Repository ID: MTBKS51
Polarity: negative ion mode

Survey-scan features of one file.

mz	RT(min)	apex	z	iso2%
162.985	3.89	6.1e0	-	-
541.040	3.91	7.1e0	-	-
885.137	3.92	1.7e1	-	-
118.995	3.92	8.1e0	-	-
884.157	3.92	3.2e1	-	-
1009.055	3.92	2.9e1	-	-
534.976	3.92	1.3e1	-	-
512.049	3.93	2.8e1	-	-
152.894	3.93	2.0e1	-	-
543.067	3.94	1.8e1	-	-
702.941	3.94	6.1e0	-	-
650.087	3.96	2.9e1	-	-
822.135	3.97	2.0e1	-	-
607.157	3.98	3.8e1	-	-
447.055	3.98	3.8e1	-	-
739.215	3.98	3.4e1	1	-
191.034	3.98	2.6e1	-	-
579.151	3.98	1.6e1	-	-
663.089	3.98	1.4e1	-	-
648.097	3.99	3.1e1	-	-
441.039	3.99	2.9e1	-	-
121.030	3.99	2.2e1	-	-
534.015	3.99	1.9e1	-	-
533.041	3.99	1.7e1	-	-
677.102	3.99	9.1e0	-	-
513.002	4.00	1.0e1	-	-
1273.330	4.01	6.1e0	-	-
423.170	4.02	2.1e1	-	-
829.303	4.02	2.1e1	-	-
101.024	4.02	8.3e0	-	-
486.113	4.03	3.9e1	-	-
153.092	4.03	3.6e1	-	-
492.108	4.03	3.2e1	-	-
825.260	4.03	2.6e1	-	-
501.150	4.03	2.0e1	-	-
605.102	4.03	1.2e1	-	-
146.937	4.03	7.1e0	-	-
178.978	4.03	7.1e0	-	-
494.114	4.03	6.1e0	-	-
100.932	4.03	5.1e0	-	-
492.097	4.03	2.5e1	-	-
145.938	4.03	5.1e0	-	-
879.321	4.04	3.0e1	-	-
992.348	4.04	2.9e1	-	-
195.068	4.05	3.4e1	-	-
162.986	4.05	8.4e0	-	-
174.883	4.06	4.1e0	-	-
681.251	4.08	3.0e1	-	-
381.096	4.08	9.1e0	-	-
813.344	4.08	7.1e0	-	-
178.030	4.09	1.0e1	-	-
102.949	4.11	1.9e1	-	-
585.202	4.12	2.4e1	-	-
183.015	4.12	1.7e1	-	-
361.152	4.12	1.3e1	-	-
757.232	4.12	1.1e1	-	-
146.937	4.12	1.0e1	-	-
535.186	4.13	3.1e1	-	-
695.222	4.13	1.4e1	-	-
731.207	4.13	1.0e1	-	-
785.260	4.13	6.1e0	-	-
744.125	4.13	4.1e0	-	-
268.096	4.14	1.0e1	-	-
415.129	4.14	5.1e0	-	-
433.208	4.15	3.1e1	-	-
573.087	4.15	1.4e1	-	-
134.984	4.15	1.2e1	-	-
481.062	4.15	9.1e0	-	-
145.925	4.15	7.1e0	-	-
468.143	4.15	4.9e0	-	-
134.873	4.15	4.1e0	-	-
1091.316	4.15	3.0e0	-	-
546.136	4.16	1.8e1	2	-
676.109	4.16	1.6e1	1	-
532.122	4.16	1.1e1	-	-
1360.369	4.17	2.6e1	-	-
532.151	4.17	8.1e0	-	-
674.626	4.18	1.7e1	-	-
758.195	4.18	6.9e0	-	-
991.300	4.18	4.1e0	-	-
353.108	4.19	2.2e1	-	-
103.917	4.19	1.0e1	-	-
209.043	4.19	3.0e1	-	-
515.214	4.19	1.9e1	-	-
134.990	4.19	8.1e0	-	-
534.171	4.20	4.0e1	-	-
659.110	4.20	3.2e1	-	-
185.022	4.20	1.4e1	-	-
813.329	4.22	8.1e0	-	-
438.185	4.23	3.8e1	-	-
552.190	4.24	2.3e1	-	-
591.264	4.24	3.4e1	-	-
783.288	4.24	1.3e1	-	-
193.057	4.24	8.1e0	-	-
784.214	4.24	4.1e0	-	-
777.265	4.27	2.9e1	-	-
968.185	4.27	2.8e1	-	-
421.034	4.27	2.4e1	-	-
596.565	4.27	4.1e0	-	-
968.200	4.28	3.9e1	1	-
479.974	4.28	1.5e1	-	-
183.019	4.28	1.1e1	-	-
161.049	4.29	3.7e1	-	-
291.058	4.29	1.3e1	-	-
380.041	4.29	8.1e0	-	-
784.131	4.29	7.1e0	-	-
602.149	4.30	2.4e1	-	-
113.025	4.30	2.1e1	-	-
460.118	4.30	9.1e0	-	-
174.877	4.30	4.1e0	-	-
725.187	4.31	9.1e0	-	-
173.872	4.31	8.7e0	-	-
1361.339	4.32	1.3e1	-	-
121.031	4.32	1.0e1	-	-
102.951	4.33	1.8e1	-	-
193.053	4.33	1.6e1	-	-
103.920	4.34	9.1e0	-	-
118.994	4.34	8.1e0	-	-
403.161	4.34	7.1e0	-	-
162.986	4.34	7.1e0	-	-
518.162	4.35	3.7e1	-	-
747.251	4.36	1.7e1	-	-
755.208	4.36	1.5e1	-	-
134.987	4.36	1.1e1	-	-
145.928	4.36	6.1e0	-	-
825.263	4.38	2.1e1	1	-
119.034	4.38	2.0e1	-	-
113.022	4.38	9.1e0	-	-
179.053	4.39	3.6e1	-	-
190.930	4.39	7.1e0	-	-
121.024	4.39	6.2e0	-	-
519.172	4.40	7.1e0	-	-
494.100	4.41	1.1e1	-	-
162.981	4.41	1.1e1	-	-
103.918	4.42	1.0e1	-	-
575.130	4.42	6.1e0	-	-
699.214	4.42	4.1e0	-	-
801.299	4.43	4.1e0	-	-
359.161	4.44	2.3e1	-	-
740.207	4.44	2.2e1	-	-
778.254	4.44	1.2e1	-	-
118.936	4.44	4.1e0	-	-
174.878	4.44	3.0e0	-	-
514.185	4.45	1.4e1	-	-
178.976	4.45	7.1e0	-	-
137.008	4.46	3.9e1	-	-
828.308	4.46	3.2e1	-	-
223.061	4.46	1.8e1	-	-
830.333	4.46	1.7e1	-	-
101.938	4.46	5.1e0	-	-
799.339	4.47	1.9e1	-	-
103.923	4.48	1.0e1	-	-
532.992	4.52	3.5e1	-	-
1026.272	4.52	2.2e1	-	-
777.270	4.52	2.0e1	-	-
184.866	4.52	9.1e0	-	-
998.089	4.52	6.1e0	-	-
223.100	4.52	2.9e1	-	-
956.134	4.52	2.9e1	-	-
121.029	4.52	2.7e1	-	-
154.057	4.52	1.9e1	-	-
573.970	4.52	1.0e1	-	-
475.054	4.52	9.1e0	-	-
115.924	4.52	9.1e0	-	-
451.072	4.53	2.3e1	-	-
544.067	4.53	2.1e1	-	-
128.034	4.53	1.1e1	-	-
918.142	4.55	8.1e0	-	-
486.116	4.57	3.2e1	-	-
115.920	4.57	1.0e1	-	-
162.980	4.57	9.1e0	-	-
102.950	4.57	2.1e1	-	-
729.242	4.57	1.3e1	-	-
611.186	4.59	1.4e1	-	-
727.077	4.62	1.3e1	-	-
777.234	4.63	1.9e1	-	-
702.013	4.63	1.4e1	-	-
102.952	4.63	2.2e1	-	-
358.033	4.63	1.5e1	-	-
190.931	4.63	4.6e0	-	-
117.926	4.64	7.1e0	-	-
1205.538	4.65	6.1e0	-	-
427.196	4.66	4.1e1	-	-
537.156	4.66	3.1e1	-	-
146.934	4.67	1.0e1	-	-
112.990	4.68	9.1e0	-	-
134.991	4.68	1.3e1	-	-
178.980	4.68	8.8e0	-	-
983.344	4.68	3.0e0	-	-
103.918	4.69	1.5e1	-	-
100.934	4.69	5.8e0	-	-
102.947	4.70	2.0e1	-	-
690.253	4.70	3.0e0	-	-
778.310	4.71	5.1e0	-	-
783.287	4.72	9.8e0	-	-
535.157	4.72	9.1e0	-	-
872.307	4.73	8.1e0	-	-
553.177	4.73	3.0e0	-	-
134.985	4.74	1.1e1	-	-
121.028	4.74	4.1e0	-	-
772.229	4.74	2.4e1	-	-
405.181	4.74	1.6e1	-	-
161.048	4.76	1.6e1	-	-
115.920	4.77	1.2e1	-	-
585.188	4.78	3.1e1	-	-
474.159	4.79	2.3e1	-	-
555.209	4.79	1.9e1	-	-
650.180	4.79	1.6e1	-	-
359.150	4.79	1.9e1	-	-
595.208	4.79	1.3e1	-	-
505.120	4.80	4.1e1	-	-
225.114	4.80	3.9e1	-	-
919.278	4.80	1.7e1	-	-
117.934	4.80	8.1e0	-	-
113.026	4.80	5.1e0	-	-
753.232	4.81	2.0e1	-	-
559.063	4.81	1.2e1	-	-
809.295	4.81	9.1e0	-	-
537.335	4.81	7.1e0	-	-
195.067	4.82	1.3e1	-	-
146.937	4.82	8.1e0	-	-
173.873	4.83	9.1e0	-	-
174.883	4.83	7.1e0	-	-
345.111	4.84	2.0e1	-	-
134.990	4.85	1.0e1	-	-
982.323	4.85	8.1e0	-	-
446.048	4.86	1.7e1	-	-
199.096	4.87	4.1e1	-	-
193.051	4.87	3.3e1	-	-
422.997	4.89	2.7e1	-	-
351.021	4.89	2.6e1	-	-
1465.129	4.90	2.8e1	-	-
151.040	4.90	2.4e1	-	-
437.993	4.90	2.4e1	-	-
696.152	4.90	1.9e1	-	-
1809.245	4.90	1.2e1	-	-
764.035	4.90	3.6e1	-	-
742.065	4.90	2.8e1	-	-
1805.201	4.90	1.8e1	-	-
807.036	4.90	1.4e1	-	-
780.050	4.91	3.2e1	-	-
831.991	4.91	1.9e1	-	-
121.029	4.91	1.6e1	-	-
474.144	4.91	1.1e1	-	-
465.932	4.92	3.4e1	-	-
699.116	4.92	3.2e1	-	-
681.149	4.92	3.1e1	-	-
1094.121	4.92	2.2e1	-	-
549.133	4.92	1.3e1	-	-
823.311	4.93	2.6e1	-	-
477.060	4.93	2.0e1	-	-
206.088	4.93	1.9e1	-	-
1096.113	4.93	1.8e1	-	-
595.132	4.93	1.6e1	-	-
808.322	4.93	1.2e1	-	-
832.999	4.94	2.5e1	-	-
819.244	4.94	1.9e1	-	-
504.154	4.94	1.2e1	-	-
181.052	4.94	8.1e0	-	-
194.051	4.94	8.1e0	-	-
102.951	4.95	9.2e0	-	-
384.979	4.95	8.1e0	-	-
372.118	4.96	8.8e0	-	-
785.996	4.97	2.9e1	-	-
802.985	4.97	2.3e1	-	-
747.062	4.97	2.2e1	-	-
787.966	4.97	1.7e1	-	-
231.935	4.98	3.8e1	-	-
1070.136	4.98	3.4e1	-	-
307.170	4.98	3.1e1	-	-
422.990	4.98	2.6e1	-	-
741.053	4.98	2.4e1	-	-
557.225	4.98	1.3e1	-	-
100.934	4.98	8.1e0	-	-
392.987	4.99	4.1e1	-	-
1125.072	4.99	3.7e1	-	-
1127.066	4.99	2.8e1	-	-
166.056	4.99	2.4e1	-	-
135.041	4.99	1.7e1	-	-
464.934	4.99	1.4e1	-	-
361.051	4.99	1.0e1	-	-
751.053	4.99	7.8e0	-	-
534.159	5.00	3.6e1	-	-
766.048	5.00	2.1e1	-	-
203.074	5.00	2.0e1	-	-
477.070	5.00	1.1e1	-	-
729.229	5.01	2.2e1	-	-
788.995	5.01	1.5e1	-	-
469.199	5.01	1.2e1	-	-
183.017	5.01	1.3e1	-	-
474.133	5.02	1.1e1	-	-
494.091	5.03	2.1e1	-	-
103.921	5.05	1.0e1	-	-
752.254	5.05	5.1e0	-	-
115.918	5.06	1.2e1	-	-
442.096	5.06	9.1e0	-	-
763.260	5.07	6.1e0	-	-
537.322	5.08	1.6e1	-	-
112.981	5.09	7.1e0	-	-
389.126	5.10	3.9e1	-	-
680.153	5.10	1.5e1	-	-
119.048	5.11	1.3e1	-	-
562.125	5.11	9.1e0	-	-
203.059	5.12	6.1e0	-	-
662.101	5.12	5.1e0	-	-
229.022	5.12	4.1e0	-	-
367.176	5.13	2.8e1	-	-
102.945	5.13	1.6e1	-	-
665.148	5.13	9.1e0	-	-
579.097	5.13	7.2e0	-	-
791.303	5.13	7.1e0	-	-
338.064	5.13	5.1e0	-	-
134.984	5.14	1.2e1	-	-
599.139	5.14	9.1e0	-	-
122.062	5.15	1.4e1	-	-
173.872	5.15	8.1e0	-	-
655.185	5.16	7.1e0	-	-
1003.352	5.16	3.0e0	-	-
811.278	5.17	1.6e1	-	-
450.081	5.18	1.7e1	-	-
780.324	5.18	3.0e0	-	-
353.111	5.19	2.6e1	-	-
206.972	5.19	1.4e1	-	-
753.215	5.19	1.2e1	-	-
673.205	5.19	6.1e0	-	-
101.028	5.20	6.1e0	-	-
421.123	5.20	3.0e0	-	-
162.986	5.21	1.0e1	-	-
145.928	5.22	6.9e0	-	-
593.113	5.22	6.1e0	-	-
128.929	5.22	5.1e0	-	-
730.050	5.23	2.2e1	-	-
415.198	5.23	1.2e1	-	-
979.349	5.23	1.9e1	-	-
534.177	5.24	6.7e0	-	-
981.336	5.25	7.1e0	-	-
665.141	5.25	6.1e0	-	-
678.143	5.26	3.4e1	-	-
121.029	5.26	2.7e1	-	-
100.935	5.27	8.1e0	-	-
162.893	5.27	6.1e0	-	-
416.094	5.28	1.4e1	-	-
178.977	5.28	1.0e1	-	-
146.942	5.28	9.1e0	-	-
357.128	5.28	7.1e0	-	-
112.984	5.28	6.3e0	-	-
353.979	5.28	6.1e0	-	-
162.984	5.29	1.4e1	-	-
152.894	5.29	7.1e0	-	-
801.250	5.30	7.1e0	-	-
922.310	5.30	7.1e0	-	-
856.348	5.32	1.4e1	-	-
471.216	5.32	1.2e1	-	-
678.152	5.33	2.4e1	-	-
102.948	5.33	2.0e1	-	-
532.087	5.33	1.3e1	-	-
797.280	5.34	2.3e1	-	-
133.017	5.34	1.9e1	-	-
634.067	5.34	1.3e1	-	-
386.155	5.34	7.1e0	-	-
701.090	5.34	6.0e0	-	-
759.261	5.34	2.5e1	-	-
114.936	5.34	4.1e0	-	-
105.938	5.34	3.1e0	-	-
146.943	5.35	1.1e1	-	-
559.209	5.35	7.9e0	-	-
118.994	5.35	7.7e0	-	-
615.209	5.35	7.1e0	-	-
229.015	5.35	6.1e0	-	-
535.321	5.36	2.3e1	-	-
514.114	5.36	2.0e1	-	-
837.308	5.37	3.8e1	-	-
839.348	5.37	9.1e0	-	-
306.076	5.37	7.6e0	-	-
893.298	5.37	4.1e0	-	-
704.256	5.38	3.2e1	-	-
705.248	5.38	2.4e1	-	-
173.873	5.38	9.1e0	-	-
134.983	5.38	8.1e0	-	-
425.117	5.38	3.0e0	-	-
777.338	5.39	1.4e1	-	-
923.310	5.39	9.1e0	-	-
162.938	5.39	6.0e0	-	-
874.211	5.39	5.1e0	-	-
730.055	5.40	1.2e1	-	-
161.099	5.40	1.1e1	-	-
657.135	5.40	1.0e1	-	-
179.108	5.41	3.6e1	-	-
655.123	5.41	7.1e0	-	-
621.313	5.41	6.6e0	-	-
484.071	5.42	3.4e1	-	-
135.116	5.42	8.1e0	-	-
101.029	5.42	6.1e0	-	-
579.342	5.44	7.1e0	-	-
401.137	5.44	5.7e0	-	-
134.986	5.45	1.2e1	-	-
711.090	5.45	9.1e0	-	-
172.869	5.45	7.1e0	-	-
115.001	5.45	4.1e0	-	-
517.125	5.45	8.1e0	-	-
